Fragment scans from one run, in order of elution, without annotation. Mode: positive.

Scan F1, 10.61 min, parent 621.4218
strong (>30%): 74.0969 183.1621
medium (5-30%): 147.1860 185.1588 216.7785
weak (<5%): 53.9500 93.1292 216.7999 303.3191

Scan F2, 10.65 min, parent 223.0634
strong (>30%): 131.0018 149.0119
medium (5-30%): 56.9655 91.0574 167.0226 172.8084 223.0644

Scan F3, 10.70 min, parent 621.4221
strong (>30%): 74.0969 183.1621
medium (5-30%): 147.1851 185.1586 219.9904

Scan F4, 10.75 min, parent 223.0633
strong (>30%): 131.0015 149.0118
medium (5-30%): 56.9654 73.0473 90.0663 91.0577 97.0646 167.0221 172.0278 207.0325 209.0098 213.0945 223.0625

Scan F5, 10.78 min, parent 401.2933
strong (>30%): 74.0969
medium (5-30%): 183.1623
weak (<5%): 57.0704 147.1853 303.3312

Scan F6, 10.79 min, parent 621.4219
strong (>30%): 74.0969 183.1623
medium (5-30%): 147.1861 185.1588 216.8951 303.3295
weak (<5%): 387.6784 444.0868 519.1889

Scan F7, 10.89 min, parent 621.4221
strong (>30%): 74.0969 183.1619
medium (5-30%): 147.1854 185.1594
weak (<5%): 67.9455 293.7866 303.3238 432.7305

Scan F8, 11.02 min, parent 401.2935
strong (>30%): 74.0970
medium (5-30%): 183.1627
weak (<5%): 57.0704 61.0118 147.1853 303.3107

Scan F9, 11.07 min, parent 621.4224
strong (>30%): 74.0969 183.1625
medium (5-30%): 147.1860 185.1588
weak (<5%): 484.1503

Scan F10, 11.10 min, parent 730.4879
strong (>30%): 74.0970 183.1623 216.8865
medium (5-30%): 147.1853 185.1588 303.3342 435.1706
weak (<5%): 52.0757 56.0622 76.0282 102.8508 123.1541 194.9610 366.9710 436.2057 554.7798 562.0932 577.1530

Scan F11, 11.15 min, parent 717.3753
strong (>30%): 84.0812
medium (5-30%): 485.2293 515.2424 531.2382 559.2310 591.2581
weak (<5%): 89.8949 459.2141 503.2454

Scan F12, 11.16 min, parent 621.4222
strong (>30%): 74.0970 183.1619
medium (5-30%): 147.1852 185.1596 221.0495
weak (<5%): 70.9970 88.9307 92.9132 140.8335 345.8392 356.8068 428.7434 580.7823

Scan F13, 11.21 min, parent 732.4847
strong (>30%): 74.0970 183.1620 185.1599 217.1380
medium (5-30%): 115.0818 147.1860 199.9723 303.3192 344.6707
weak (<5%): 52.9308 70.0578 149.9877

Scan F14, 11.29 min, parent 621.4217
strong (>30%): 74.0970 183.1623
medium (5-30%): 147.1855 185.1588 303.3313
weak (<5%): 52.0616 53.9002 62.9557 76.0466 566.3027 604.0274

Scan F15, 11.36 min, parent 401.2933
strong (>30%): 74.0970
medium (5-30%): 183.1611 217.2041 303.3289
weak (<5%): 61.9781 147.1853 158.8751 220.2227 277.8458 348.3720

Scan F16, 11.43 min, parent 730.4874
strong (>30%): 74.0969 183.1620
medium (5-30%): 147.1855 185.1593 217.9908 218.0167 292.2284
weak (<5%): 269.1327

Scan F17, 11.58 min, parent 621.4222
strong (>30%): 74.0970 183.1620
medium (5-30%): 147.1855 185.1594
weak (<5%): 57.0703 74.0315 152.8500 191.1013 424.9531

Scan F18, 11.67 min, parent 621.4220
strong (>30%): 74.0969 183.1623
medium (5-30%): 147.1857 185.1592
weak (<5%): 171.9066 189.1098 223.7572 236.1157 247.9975

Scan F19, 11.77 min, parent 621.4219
strong (>30%): 74.0969 183.1620
medium (5-30%): 147.1853 185.1589 303.3161
weak (<5%): 89.9923 334.1821

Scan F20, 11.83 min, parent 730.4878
strong (>30%): 74.0969 183.1621
medium (5-30%): 86.0883 147.1852 165.1906 185.1596 198.2072 221.0438 221.0668 522.2807

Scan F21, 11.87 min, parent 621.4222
strong (>30%): 74.0970 183.1621
medium (5-30%): 147.1854 185.1592
weak (<5%): 308.2497 320.8932 320.9914 572.5342

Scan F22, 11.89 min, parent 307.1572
strong (>30%): 213.0060 214.9858 229.0011
medium (5-30%): 62.9116 95.0861 197.0111 198.9910 225.0434 228.0483 232.9962 236.0225 239.0585 241.0366 247.0110 248.9908 255.0539 256.0279 257.0329 276.6947 303.3135 303.3513 307.1548

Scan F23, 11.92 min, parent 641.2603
strong (>30%): 571.2542 581.2390 599.2482
medium (5-30%): 219.9895 253.1707 450.2048 483.2368 511.2297 515.2629 539.2275 543.2571 553.2403 567.2183
weak (<5%): 228.7415 279.1494 280.1593

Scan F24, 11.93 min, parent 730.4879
strong (>30%): 74.0969 183.1621
medium (5-30%): 147.1859 185.1593 222.1764 612.9015
weak (<5%): 196.1511 490.3038 528.8478 626.5520

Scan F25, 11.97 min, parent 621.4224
strong (>30%): 74.0970 183.1622
medium (5-30%): 147.1861 185.1595
weak (<5%): 67.8983 317.8459 430.2872 575.7537

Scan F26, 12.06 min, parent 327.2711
strong (>30%): 77.0058 95.0163
medium (5-30%): 118.0325 327.2718
weak (<5%): 80.9481 131.0527

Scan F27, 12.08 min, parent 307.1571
strong (>30%): 213.0059 214.9857 229.0012
medium (5-30%): 80.9484 196.9762 197.0113 198.9917 217.9783 225.0428 232.9967 241.0371 247.0121 248.9902 255.0538 257.0324 303.3231 307.1589

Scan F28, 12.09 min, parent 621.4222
strong (>30%): 74.0970 183.1622
medium (5-30%): 56.9171 132.9191 147.1857 185.1588 355.2286 418.7694
weak (<5%): 109.9001 239.7892

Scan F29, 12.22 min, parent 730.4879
strong (>30%): 74.0969 183.1623
medium (5-30%): 147.1854 185.1593 216.9178 255.2315 292.2248 303.3260
weak (<5%): 67.0921 345.8107 568.1746

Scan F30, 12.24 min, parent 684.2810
strong (>30%): 640.2914 684.2813
medium (5-30%): 216.9752 217.0008 303.3203 388.2012 421.2361 465.2264 493.2590 524.2392 537.2460 593.2451 640.1783 666.2718

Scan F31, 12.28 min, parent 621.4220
strong (>30%): 74.0969 183.1622
medium (5-30%): 147.1852 185.1592 185.9940 192.7775 223.1281 307.0990
weak (<5%): 60.0447 63.9241

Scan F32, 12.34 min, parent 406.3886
strong (>30%): 74.0969
medium (5-30%): 57.0705 218.8802 218.9049 303.3210
weak (<5%): 97.0814

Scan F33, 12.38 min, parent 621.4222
strong (>30%): 74.0969 183.1620
medium (5-30%): 147.1851 185.1592
weak (<5%): 55.0589 58.0662 355.0474

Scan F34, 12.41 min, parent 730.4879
strong (>30%): 74.0970 183.1622
medium (5-30%): 147.1853 185.1590 294.2212 303.3257
weak (<5%): 85.0070 129.8805 146.8737 292.2312 522.3780

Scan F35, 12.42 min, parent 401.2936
strong (>30%): 74.0970
medium (5-30%): 183.1617
weak (<5%): 54.9004 116.8625

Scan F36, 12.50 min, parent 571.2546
strong (>30%): 511.2336 571.2567
medium (5-30%): 425.1950 437.2036 439.2128 453.2290 499.2338 527.2271
weak (<5%): 134.0114 192.0007 208.7926 452.2194

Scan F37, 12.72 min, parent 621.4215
strong (>30%): 74.0970 183.1623
medium (5-30%): 147.1857 185.1586
weak (<5%): 73.0738 85.9658 87.0637 147.9711

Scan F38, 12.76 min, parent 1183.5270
strong (>30%): 591.2594
medium (5-30%): 487.2490 531.2385 532.2460 533.2532 592.2631 593.2737
weak (<5%): 216.8120 473.2301

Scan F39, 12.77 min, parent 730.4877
strong (>30%): 74.0970 183.1620
medium (5-30%): 128.8920 147.1851 185.1592 303.3034 303.3422 356.1602 533.4229 667.2280

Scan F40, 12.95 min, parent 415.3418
strong (>30%): 171.0138
medium (5-30%): 137.0084 153.0031 155.0188 197.0659
weak (<5%): 52.0199 77.0004 95.0859 107.0861 121.1020 123.0231 165.1233 178.0349 179.0560 194.0294 221.8968 242.7982 264.1594 309.2785

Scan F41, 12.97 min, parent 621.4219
strong (>30%): 74.0970 183.1618
medium (5-30%): 147.1855 185.1590 303.3200 547.2318
weak (<5%): 237.1014 541.9479

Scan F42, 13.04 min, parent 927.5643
strong (>30%): 659.3631 927.5644
medium (5-30%): 113.9009 138.8260 191.8016 291.1924 303.3102 303.3504 405.1371 483.5721 497.3087 509.2720 671.3243 765.5093

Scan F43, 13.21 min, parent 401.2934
strong (>30%): 74.0969
medium (5-30%): 183.1619 246.0430 303.3438
weak (<5%): 75.8907 297.7898

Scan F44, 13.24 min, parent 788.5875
strong (>30%): 74.0969
medium (5-30%): 57.0705 62.9311 83.8998 84.0096 112.0534 283.0874 303.3271 348.0953 592.4360

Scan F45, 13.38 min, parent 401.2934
strong (>30%): 74.0970
medium (5-30%): 183.1629 218.1971 303.3353
weak (<5%): 147.1858

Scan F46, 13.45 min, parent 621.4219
strong (>30%): 74.0970 183.1619
medium (5-30%): 185.1593 303.3105 303.3452
weak (<5%): 75.0575 123.0238

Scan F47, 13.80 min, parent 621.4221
strong (>30%): 74.0970 183.1617
medium (5-30%): 51.9069 91.9749 147.1863 185.1592 303.3318 577.0024

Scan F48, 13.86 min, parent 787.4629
strong (>30%): 561.4481
medium (5-30%): 219.0399 323.2182 670.7718
weak (<5%): 65.9229

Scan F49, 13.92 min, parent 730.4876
strong (>30%): 74.0970 183.1620
medium (5-30%): 147.1849 174.1579 185.1591 263.2498 303.3189 456.7453 472.3604

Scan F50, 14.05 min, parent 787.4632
strong (>30%): 561.4478
medium (5-30%): 218.2009 268.9378 303.3320 323.2193 353.2628 426.1410 461.2854 598.9804 640.7845

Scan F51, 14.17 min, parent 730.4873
strong (>30%): 74.0969 183.1621
medium (5-30%): 147.1854 185.1591 292.2278 714.7529
weak (<5%): 148.0931 246.1639 261.2022 536.8803

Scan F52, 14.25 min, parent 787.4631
strong (>30%): 561.4482
medium (5-30%): 74.0969 222.8959 323.2176 353.2620
weak (<5%): 90.9369 378.9530 408.9166 567.2166

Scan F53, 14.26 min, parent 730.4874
strong (>30%): 74.0970 183.1622 216.9006
medium (5-30%): 147.1854 185.1591 292.2289 303.3270
weak (<5%): 211.8219 401.2964

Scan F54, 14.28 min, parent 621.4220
strong (>30%): 74.0969 183.1620
medium (5-30%): 147.1856 185.1592 303.3475
weak (<5%): 142.1632 172.1890 236.0975 329.1786

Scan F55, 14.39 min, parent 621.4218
strong (>30%): 74.0970 183.1623
medium (5-30%): 147.1853 185.1589
weak (<5%): 154.1714 173.0029 303.3225 549.2548

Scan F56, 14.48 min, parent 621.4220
strong (>30%): 74.0970 183.1621
medium (5-30%): 147.1855 185.1585 303.3358

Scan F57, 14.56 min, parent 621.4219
strong (>30%): 74.0969 183.1623
medium (5-30%): 147.1854 185.1592 217.8515 303.3212
weak (<5%): 76.0894 155.9936

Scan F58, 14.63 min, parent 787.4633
strong (>30%): 561.4503
medium (5-30%): 183.1610 218.1982 323.2180 326.7270
weak (<5%): 71.0399 77.9032 107.9821 185.1594

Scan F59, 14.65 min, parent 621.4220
strong (>30%): 74.0970 183.1622
medium (5-30%): 147.1859 185.1590 303.3217
weak (<5%): 50.0456 496.6702 537.5062

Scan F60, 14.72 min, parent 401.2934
strong (>30%): 74.0970
medium (5-30%): 57.0705 183.1618 216.8932
weak (<5%): 147.1852 303.3292

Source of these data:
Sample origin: Synechococcus elongatus
Mass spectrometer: Q Exactive HF
Preparation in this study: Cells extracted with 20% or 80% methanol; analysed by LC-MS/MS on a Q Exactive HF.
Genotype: cutA knockout
Extract: 80% methanol
Strain: PCC 7942
Study: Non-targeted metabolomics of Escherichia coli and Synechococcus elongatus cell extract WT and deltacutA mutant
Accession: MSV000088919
